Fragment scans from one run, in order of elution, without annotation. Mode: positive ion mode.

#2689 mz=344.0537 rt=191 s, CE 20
55.017 (I=25)
56.048 (I=24)
66.811 (I=19)
111.052 (I=18)
124.039 (I=10)
132.100 (I=19)
136.012 (I=15)
150.089 (I=34)
151.056 (I=15)
153.040 (I=13)
164.106 (I=16)
168.047 (I=22)
168.095 (I=19)
169.029 (I=12)
169.057 (I=100)
170.040 (I=31)
195.704 (I=14)
197.007 (I=12)
226.113 (I=14)
246.108 (I=17)
284.035 (I=12)
344.058 (I=39)

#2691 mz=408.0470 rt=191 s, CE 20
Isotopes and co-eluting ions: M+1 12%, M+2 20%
40.040 (I=16)
60.043 (I=100)
68.931 (I=16)
79.096 (I=16)
98.909 (I=16)
110.021 (I=86)
111.104 (I=16)
115.953 (I=91)
144.981 (I=16)
149.155 (I=16)
155.078 (I=64)
168.009 (I=91)
168.980 (I=93)
193.056 (I=88)
199.051 (I=38)
201.181 (I=16)
213.990 (I=68)
221.895 (I=16)
233.031 (I=80)
235.919 (I=16)
244.997 (I=62)
288.075 (I=32)

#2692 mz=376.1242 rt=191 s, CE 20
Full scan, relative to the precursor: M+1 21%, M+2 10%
88.021 (I=43)
90.099 (I=5)
110.033 (I=36)
125.070 (I=12)
127.061 (I=17)
128.043 (I=34)
131.084 (I=21)
134.024 (I=100)
148.040 (I=13)
152.042 (I=13)
156.955 (I=17)
158.108 (I=17)
158.970 (I=25)
182.093 (I=21)
215.762 (I=5)
228.086 (I=13)
270.084 (I=18)
271.048 (I=14)
293.067 (I=5)
323.072 (I=25)
332.081 (I=15)
341.310 (I=16)

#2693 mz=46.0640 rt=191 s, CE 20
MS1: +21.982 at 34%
41.893 (I=100)

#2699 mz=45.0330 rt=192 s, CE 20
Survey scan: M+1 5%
42.012 (I=100)

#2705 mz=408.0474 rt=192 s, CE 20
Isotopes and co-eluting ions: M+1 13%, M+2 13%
58.994 (I=61)
83.018 (I=15)
116.026 (I=85)
174.988 (I=100)
185.027 (I=15)
186.021 (I=76)
225.053 (I=15)
241.063 (I=53)
255.036 (I=56)
287.001 (I=47)
319.084 (I=15)
342.335 (I=15)
363.170 (I=34)
379.917 (I=15)

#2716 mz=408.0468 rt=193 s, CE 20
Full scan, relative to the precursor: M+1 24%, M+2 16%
61.896 (I=17)
98.084 (I=17)
105.866 (I=17)
118.126 (I=17)
121.901 (I=17)
124.079 (I=17)
130.019 (I=77)
130.999 (I=92)
139.951 (I=70)
162.141 (I=17)
177.999 (I=72)
180.958 (I=100)
187.188 (I=17)
215.083 (I=66)
235.065 (I=94)
236.108 (I=85)
238.121 (I=17)
245.056 (I=62)
269.057 (I=70)
269.821 (I=17)
272.964 (I=60)
284.960 (I=17)

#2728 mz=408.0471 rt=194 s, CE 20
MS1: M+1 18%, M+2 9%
51.029 (I=16)
72.081 (I=100)
84.043 (I=91)
103.857 (I=16)
105.011 (I=45)
111.979 (I=41)
120.008 (I=84)
126.053 (I=50)
131.066 (I=16)
150.067 (I=95)
152.072 (I=55)
182.078 (I=97)
192.047 (I=55)
211.908 (I=16)
221.060 (I=72)
261.994 (I=93)
274.047 (I=76)
289.098 (I=16)
302.243 (I=16)
307.881 (I=16)
311.765 (I=16)
340.309 (I=16)

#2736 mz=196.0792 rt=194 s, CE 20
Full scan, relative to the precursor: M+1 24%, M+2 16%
43.028 (I=28)
45.032 (I=39)
56.049 (I=100)
94.064 (I=31)
95.035 (I=33)
126.066 (I=27)
196.078 (I=37)

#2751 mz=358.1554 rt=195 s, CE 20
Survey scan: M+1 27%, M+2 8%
68.063 (I=8)
70.062 (I=12)
73.026 (I=6)
95.058 (I=12)
98.026 (I=8)
112.082 (I=11)
119.048 (I=5)
120.043 (I=8)
129.073 (I=9)
148.037 (I=100)
149.132 (I=5)
162.072 (I=5)
164.116 (I=7)
177.036 (I=7)
182.116 (I=18)
182.128 (I=46)
191.053 (I=14)
199.069 (I=7)
305.142 (I=4)

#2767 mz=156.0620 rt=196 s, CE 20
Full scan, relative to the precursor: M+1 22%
43.029 (I=100)
45.044 (I=34)
45.058 (I=26)
53.013 (I=25)
56.036 (I=17)
94.873 (I=5)
101.928 (I=5)
114.964 (I=5)
156.063 (I=20)

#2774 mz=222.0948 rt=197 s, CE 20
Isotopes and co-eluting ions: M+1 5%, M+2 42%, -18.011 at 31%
44.049 (I=62)
55.931 (I=11)
56.035 (I=61)
56.058 (I=73)
70.079 (I=40)
71.068 (I=38)
73.881 (I=11)
75.084 (I=11)
94.064 (I=38)
118.942 (I=22)
127.050 (I=87)
151.059 (I=62)
152.079 (I=58)
163.053 (I=56)
165.062 (I=100)
209.833 (I=11)

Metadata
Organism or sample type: Homo sapiens
Instrument: Bruker TIMS tof MS
Extract: untreated raw urine
Material: urine
This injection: factor: Metabolite peak Area; sample source: Urine; chromatography: Reversed phase; Bruker Intensity Solo 1.8 C18-2 (2.1 × 100 mm 1.8 μm 90 Å)
Project: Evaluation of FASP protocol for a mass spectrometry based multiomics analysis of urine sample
